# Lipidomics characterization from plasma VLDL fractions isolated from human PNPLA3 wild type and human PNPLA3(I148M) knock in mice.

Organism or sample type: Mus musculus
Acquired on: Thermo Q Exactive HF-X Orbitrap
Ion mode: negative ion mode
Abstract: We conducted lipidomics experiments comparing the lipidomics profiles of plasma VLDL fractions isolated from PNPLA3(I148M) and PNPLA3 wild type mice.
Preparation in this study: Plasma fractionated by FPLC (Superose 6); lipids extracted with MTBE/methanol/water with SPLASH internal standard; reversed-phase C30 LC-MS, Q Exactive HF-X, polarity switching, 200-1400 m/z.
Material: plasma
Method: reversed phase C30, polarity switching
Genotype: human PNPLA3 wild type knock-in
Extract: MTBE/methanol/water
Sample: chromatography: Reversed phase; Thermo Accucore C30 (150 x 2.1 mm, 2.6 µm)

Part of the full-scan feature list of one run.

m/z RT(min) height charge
243.060 4.71 5.4e4 -
224.942 4.73 1.1e5 -
426.886 4.73 6.0e4 -
634.881 4.74 5.9e4 -
472.910 4.74 5.5e4 -
844.948 4.76 7.7e4 -
250.160 4.76 7.4e4 -
480.961 4.76 7.2e4 -
262.990 4.77 6.0e4 -
349.874 4.77 5.5e4 -
567.871 4.77 4.6e4 -
584.841 4.77 4.3e4 -
212.965 4.79 6.8e4 -
230.041 4.79 4.9e4 -
504.877 4.79 4.7e4 -
530.934 4.79 3.8e4 -
362.876 4.80 5.2e4 -
222.898 4.80 4.4e4 -
394.891 4.82 6.8e4 -
249.964 4.82 6.4e4 -
414.985 4.82 6.4e4 -
316.961 4.82 4.3e4 -
248.730 4.83 5.8e4 -
668.842 4.88 5.1e4 -
544.847 4.88 5.0e4 -
572.822 4.89 5.6e4 -
582.883 4.89 4.8e4 -
294.954 4.91 5.4e4 -
239.067 4.91 4.9e4 -
354.292 4.91 4.5e4 -
380.931 4.92 7.3e4 -
251.092 4.92 5.2e4 -
510.885 4.92 4.2e4 -
248.827 4.94 8.9e4 -
624.859 4.94 8.4e4 -
470.913 4.94 4.4e4 -
621.867 4.94 3.9e4 -
208.073 4.95 8.5e4 -
253.082 4.95 4.8e4 -
346.885 4.97 6.2e4 -
212.979 4.97 5.9e4 -
222.898 4.97 5.7e4 -
346.997 4.98 7.0e4 -
239.903 4.98 4.9e4 -
587.907 4.98 4.6e4 -
540.923 5.00 5.4e4 -
249.040 5.01 1.7e5 -
638.813 5.01 6.6e4 -
503.907 5.01 4.3e4 -
383.080 5.01 4.0e4 -
304.914 5.03 8.0e4 -
394.891 5.03 5.5e4 -
353.955 5.03 5.3e4 -
262.990 5.04 4.2e4 -
472.911 5.06 5.0e4 -
636.878 5.06 4.6e4 -
236.106 5.06 4.2e4 -
584.841 5.07 6.1e4 -
534.867 5.09 5.5e4 -
230.956 5.10 7.5e4 -
548.883 5.12 6.6e4 -
514.894 5.12 5.9e4 -
247.795 5.12 5.7e4 -
301.526 5.12 4.8e4 -
235.919 5.13 6.1e4 -
505.904 5.13 5.2e4 -
494.853 5.16 6.3e4 -
426.887 5.16 5.5e4 -
590.898 5.17 7.5e4 -
460.892 5.17 6.8e4 -
249.963 5.17 5.8e4 -
371.119 5.19 5.8e4 -
225.795 5.19 5.1e4 -
357.091 5.20 6.4e4 -
272.051 5.20 5.8e4 -
285.909 5.22 7.7e4 -
362.876 5.22 6.6e4 -
243.060 5.23 5.7e4 -
668.842 5.23 5.5e4 -
224.938 5.25 1.1e5 -
621.867 5.25 5.2e4 -
356.888 5.25 5.0e4 -
642.807 5.26 7.9e4 -
380.931 5.26 5.5e4 -
262.990 5.26 5.2e4 -
331.973 5.28 8.2e4 -
346.997 5.28 6.2e4 -
316.096 5.28 5.4e4 -
490.859 5.29 6.0e4 -
230.041 5.29 4.9e4 -
569.868 5.29 4.2e4 -
508.893 5.31 7.5e4 -
576.883 5.31 6.2e4 -
390.822 5.31 6.0e4 -
587.907 5.31 5.9e4 -
530.935 5.31 4.9e4 -
517.922 5.31 4.7e4 -
470.913 5.31 4.6e4 -
301.524 5.31 4.6e4 -
572.822 5.31 4.0e4 -
